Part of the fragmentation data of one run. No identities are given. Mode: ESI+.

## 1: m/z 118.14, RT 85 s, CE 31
strong (>30%): 72.15

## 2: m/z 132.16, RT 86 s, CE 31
strong (>30%): 86.22

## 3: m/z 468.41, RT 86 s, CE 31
strong (>30%): 373.41 382.38 416.90 430.91 459.46
medium (5-30%): 213.18 317.84 364.65 374.43 408.11 408.87 422.05 428.76 439.31 440.31 450.56
weak (<5%): 249.27 267.15 335.91 351.91 383.21 394.17 411.30 417.88 423.08 429.46 431.90 460.35

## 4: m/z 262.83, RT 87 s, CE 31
strong (>30%): 132.15 231.07 243.98 245.12
medium (5-30%): 86.20 118.21 131.05 162.12 163.19 172.99 177.18 187.09 190.09 191.17 192.32 200.30 203.14 205.17 206.12 213.08 216.35 217.29 230.46 234.11 235.24 236.15 249.05 254.06

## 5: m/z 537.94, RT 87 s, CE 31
strong (>30%): 245.05 406.86
medium (5-30%): 528.97
weak (<5%): 405.81

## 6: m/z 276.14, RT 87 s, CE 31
strong (>30%): 145.17 258.12

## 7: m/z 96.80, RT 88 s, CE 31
strong (>30%): 68.91
medium (5-30%): 67.13 79.28

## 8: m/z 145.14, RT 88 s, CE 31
strong (>30%): 85.11 127.05
medium (5-30%): 86.18 103.14
weak (<5%): 99.16

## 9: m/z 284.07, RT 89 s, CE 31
strong (>30%): 152.09

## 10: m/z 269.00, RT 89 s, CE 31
strong (>30%): 137.09

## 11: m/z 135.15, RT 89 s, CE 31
strong (>30%): 89.25

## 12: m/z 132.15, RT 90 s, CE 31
strong (>30%): 86.21

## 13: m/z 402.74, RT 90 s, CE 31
strong (>30%): 270.95
medium (5-30%): 257.21 267.94 269.07 303.17 314.07 315.18 316.22 318.34 328.65 329.27 341.17 342.01 358.22 374.17 375.34 383.49 384.41 385.24
weak (<5%): 137.15 208.79 246.28 253.30 272.08 323.43 324.24 340.30 359.17

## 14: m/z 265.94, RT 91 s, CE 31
strong (>30%): 131.08 191.08 247.11 251.00
medium (5-30%): 86.13 132.18 134.33 135.18 144.18 150.08 176.13 180.22 190.10 192.06 201.20 207.39 218.97 220.08 229.37 233.97 237.17 248.20 257.81
weak (<5%): 205.17 222.20 230.21 233.25 249.17

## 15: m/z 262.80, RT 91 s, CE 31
strong (>30%): 131.06 132.21 173.03 186.96 204.19 205.16 216.03 217.10 219.14 230.86 245.18
medium (5-30%): 86.10 119.20 120.22 177.98 184.80 191.52 192.29 206.16 212.95 218.24 220.26 221.16 234.24 235.13 236.13 244.11 246.13

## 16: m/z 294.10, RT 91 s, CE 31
strong (>30%): 276.13

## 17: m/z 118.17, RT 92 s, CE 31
strong (>30%): 72.12

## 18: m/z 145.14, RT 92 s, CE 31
strong (>30%): 85.13 127.05
medium (5-30%): 86.19
weak (<5%): 99.12 103.21

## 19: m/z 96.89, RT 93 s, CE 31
strong (>30%): 55.12 69.10 79.14
medium (5-30%): 68.19 97.09

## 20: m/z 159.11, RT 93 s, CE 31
strong (>30%): 99.14 100.11
medium (5-30%): 117.07 141.01

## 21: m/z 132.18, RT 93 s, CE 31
strong (>30%): 86.13

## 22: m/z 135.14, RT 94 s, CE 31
strong (>30%): 89.27

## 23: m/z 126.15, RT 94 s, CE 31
strong (>30%): 109.09

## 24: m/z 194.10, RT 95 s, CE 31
strong (>30%): 152.13

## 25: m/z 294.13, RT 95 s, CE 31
strong (>30%): 276.18

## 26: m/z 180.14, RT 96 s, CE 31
strong (>30%): 133.00 134.10 135.15 137.08 162.10 163.15 180.09
medium (5-30%): 110.14 138.20 151.08 152.17 161.03 164.22 165.21
weak (<5%): 86.17 96.02 115.19 144.22 148.00 149.16 152.99 170.81 172.08

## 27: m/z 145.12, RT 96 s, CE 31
strong (>30%): 85.15 127.06
medium (5-30%): 86.12
weak (<5%): 99.16 103.19

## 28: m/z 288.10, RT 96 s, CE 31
strong (>30%): 270.14

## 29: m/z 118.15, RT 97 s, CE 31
strong (>30%): 72.22

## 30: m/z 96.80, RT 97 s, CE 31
strong (>30%): 69.15 79.15
medium (5-30%): 55.33 68.03 70.27 75.11 80.20 81.43
weak (<5%): 67.35

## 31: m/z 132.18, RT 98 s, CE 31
strong (>30%): 86.12

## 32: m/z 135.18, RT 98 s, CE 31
strong (>30%): 89.19

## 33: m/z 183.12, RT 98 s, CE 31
strong (>30%): 155.06
medium (5-30%): 156.16
weak (<5%): 126.13 134.14 135.11 165.09 183.06

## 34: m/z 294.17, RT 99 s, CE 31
strong (>30%): 276.13
medium (5-30%): 210.19 275.22
weak (<5%): 183.16

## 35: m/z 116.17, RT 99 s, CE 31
strong (>30%): 70.09
medium (5-30%): 84.07
weak (<5%): 98.15

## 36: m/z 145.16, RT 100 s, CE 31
strong (>30%): 85.15 127.06
medium (5-30%): 86.11
weak (<5%): 98.12 99.16 103.17

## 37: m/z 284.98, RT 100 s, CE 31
strong (>30%): 153.09

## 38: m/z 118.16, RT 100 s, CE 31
strong (>30%): 72.12

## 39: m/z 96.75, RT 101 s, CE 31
strong (>30%): 55.05 69.16 79.17
medium (5-30%): 56.01

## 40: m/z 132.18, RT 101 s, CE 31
strong (>30%): 86.12

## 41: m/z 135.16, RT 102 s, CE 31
strong (>30%): 89.14
weak (<5%): 107.07

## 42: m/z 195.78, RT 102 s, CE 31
strong (>30%): 89.06 133.07 138.18 163.99 177.04
medium (5-30%): 137.11 150.19 151.08 154.16 163.12 166.87 168.15 178.08 187.43
weak (<5%): 70.11 107.07 134.07 135.17 136.12 139.17 140.22 149.11 152.15 153.16 174.96 179.20 181.49 186.45

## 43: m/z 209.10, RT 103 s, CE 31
strong (>30%): 192.07
weak (<5%): 163.13

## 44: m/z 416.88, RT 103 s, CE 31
strong (>30%): 209.12
medium (5-30%): 192.07
weak (<5%): 146.11

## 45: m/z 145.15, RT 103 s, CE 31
strong (>30%): 85.11 127.03
medium (5-30%): 99.15 103.06
weak (<5%): 86.12

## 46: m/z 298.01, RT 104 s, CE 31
strong (>30%): 152.08

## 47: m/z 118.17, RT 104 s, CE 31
strong (>30%): 72.10

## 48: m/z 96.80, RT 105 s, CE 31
strong (>30%): 55.22 69.12 79.11
medium (5-30%): 68.06 97.13

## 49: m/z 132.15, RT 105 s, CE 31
strong (>30%): 86.12

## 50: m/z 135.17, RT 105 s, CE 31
strong (>30%): 89.14
weak (<5%): 107.12

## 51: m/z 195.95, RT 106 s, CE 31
strong (>30%): 138.18 149.11 154.10 164.00
medium (5-30%): 70.11 89.16 133.18 137.10 150.16 151.10 177.09 178.04 179.13
weak (<5%): 107.09 167.20

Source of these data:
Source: Rattus norvegicus
Instrument: Thermo Q Exactive Orbitrap
Method: positive mode, reversed phase C18-PFP
Material: brain tissue
Run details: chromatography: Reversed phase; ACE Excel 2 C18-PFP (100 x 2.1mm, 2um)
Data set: Cocaine administration and withdrawal
Accession: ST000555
